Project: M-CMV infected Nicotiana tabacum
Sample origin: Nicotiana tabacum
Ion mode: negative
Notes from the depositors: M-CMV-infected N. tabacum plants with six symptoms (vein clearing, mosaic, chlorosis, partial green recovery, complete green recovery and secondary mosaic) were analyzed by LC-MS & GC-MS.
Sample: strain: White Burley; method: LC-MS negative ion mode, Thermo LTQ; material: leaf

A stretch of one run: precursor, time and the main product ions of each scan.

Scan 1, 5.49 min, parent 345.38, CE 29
[
313.26|100.0
314.30|23.6
331.36|30.0
332.25|8.3
]

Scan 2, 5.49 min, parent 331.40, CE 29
[
313.29|100.0
314.22|22.3
331.36|29.1
]

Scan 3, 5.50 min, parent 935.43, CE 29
[
277.23|24.3
287.15|2.5
305.12|2.4
379.17|46.1
397.22|29.2
415.19|3.8
565.34|2.8
657.15|100.0
675.31|32.7
]

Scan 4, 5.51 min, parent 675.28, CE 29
[
235.06|5.8
277.27|3.1
287.16|3.8
305.08|5.8
397.14|100.0
415.07|34.3
]

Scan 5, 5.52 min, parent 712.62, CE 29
[
271.19|9.2
532.50|100.0
533.50|24.6
550.64|45.3
551.67|13.5
]

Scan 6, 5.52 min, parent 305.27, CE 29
[
287.27|100.0
]

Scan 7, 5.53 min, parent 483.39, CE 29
[
152.87|8.3
226.99|7.1
255.12|100.0
256.14|15.9
391.24|4.5
]

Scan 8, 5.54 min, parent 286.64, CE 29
[
136.96|15.2
149.00|80.8
205.17|18.2
217.27|36.5
239.16|42.3
266.38|100.0
267.29|12.6
269.19|39.5
271.30|32.0
286.49|72.5
]

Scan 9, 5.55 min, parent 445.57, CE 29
[
190.98|12.1
295.32|5.6
313.24|100.0
314.25|21.1
331.41|20.6
332.41|4.3
415.45|39.1
416.39|12.7
427.46|14.6
428.44|5.0
]

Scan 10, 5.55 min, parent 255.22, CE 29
[
237.10|9.2
238.07|0.7
255.24|100.0
]

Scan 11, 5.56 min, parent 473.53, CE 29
[
205.09|15.9
206.04|3.5
267.11|4.5
268.22|0.8
443.34|2.9
444.44|1.5
457.36|14.5
458.25|17.0
459.32|3.5
473.39|100.0
]

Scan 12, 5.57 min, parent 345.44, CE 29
[
313.31|100.0
314.26|23.0
331.28|33.4
332.28|8.9
]

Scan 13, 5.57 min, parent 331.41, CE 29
[
313.22|100.0
314.24|22.8
331.35|28.1
]

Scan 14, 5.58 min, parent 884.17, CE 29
[
459.31|8.7
535.35|53.9
623.40|14.8
722.73|45.1
723.60|26.6
748.94|8.4
749.61|14.5
807.94|19.5
808.58|100.0
864.67|12.9
]

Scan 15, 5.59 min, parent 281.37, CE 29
[
94.68|4.4
96.77|4.1
236.35|3.3
237.21|2.6
261.25|8.6
262.07|11.2
263.20|70.2
264.11|7.9
264.87|5.8
281.27|100.0
]

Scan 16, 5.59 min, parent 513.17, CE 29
[
253.05|10.4
277.17|100.0
]

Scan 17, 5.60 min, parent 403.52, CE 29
[
148.98|11.1
313.37|72.9
314.30|15.6
331.23|16.3
332.43|4.4
385.41|2.7
387.31|100.0
388.35|30.8
]

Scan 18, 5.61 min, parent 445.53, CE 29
[
191.01|12.5
295.25|5.6
313.26|100.0
314.25|22.9
331.33|19.4
332.36|4.9
415.39|40.5
416.38|14.2
427.43|15.5
428.39|5.0
]

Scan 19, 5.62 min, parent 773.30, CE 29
[
277.22|100.0
513.15|8.1
641.66|13.0
]

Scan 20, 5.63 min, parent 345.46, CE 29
[
313.27|100.0
314.31|21.9
331.21|31.0
332.23|8.0
]

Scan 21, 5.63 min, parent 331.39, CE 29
[
313.32|100.0
314.28|22.5
331.25|29.4
]

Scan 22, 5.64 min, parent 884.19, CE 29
[
535.30|37.7
605.32|100.0
606.48|16.9
623.33|52.9
624.48|19.3
722.60|26.8
749.44|25.9
807.93|20.6
808.66|82.4
865.64|17.4
]

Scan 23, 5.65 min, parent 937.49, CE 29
[
497.28|3.3
540.19|2.6
555.18|28.0
628.35|4.8
905.53|4.7
907.65|100.0
908.63|17.8
]

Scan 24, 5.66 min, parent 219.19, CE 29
[
132.90|26.3
133.79|12.8
134.89|2.1
146.83|7.4
147.97|12.2
148.96|2.3
162.00|5.0
176.11|2.9
190.08|3.1
219.02|100.0
]

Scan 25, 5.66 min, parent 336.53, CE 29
[
219.23|14.3
222.98|14.7
279.74|14.3
291.17|24.5
293.16|23.3
315.21|96.0
317.26|100.0
318.24|22.9
319.30|66.0
320.48|21.9
]

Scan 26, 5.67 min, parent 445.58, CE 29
[
191.04|12.4
295.28|5.4
313.36|100.0
314.37|17.9
331.30|20.8
332.23|5.0
415.34|42.2
416.41|14.4
427.34|14.4
428.34|6.0
]

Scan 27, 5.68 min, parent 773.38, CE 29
[
277.27|100.0
513.08|10.3
]

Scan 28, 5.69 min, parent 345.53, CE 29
[
313.33|100.0
314.29|22.8
331.20|31.3
332.28|9.2
]

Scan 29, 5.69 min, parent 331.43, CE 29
[
313.30|100.0
314.28|23.2
331.36|29.0
]

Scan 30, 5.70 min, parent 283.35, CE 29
[
149.82|2.4
163.10|2.5
221.19|2.7
239.08|7.4
253.13|5.8
264.65|10.9
265.31|100.0
266.48|15.5
268.21|2.8
283.26|96.5
]
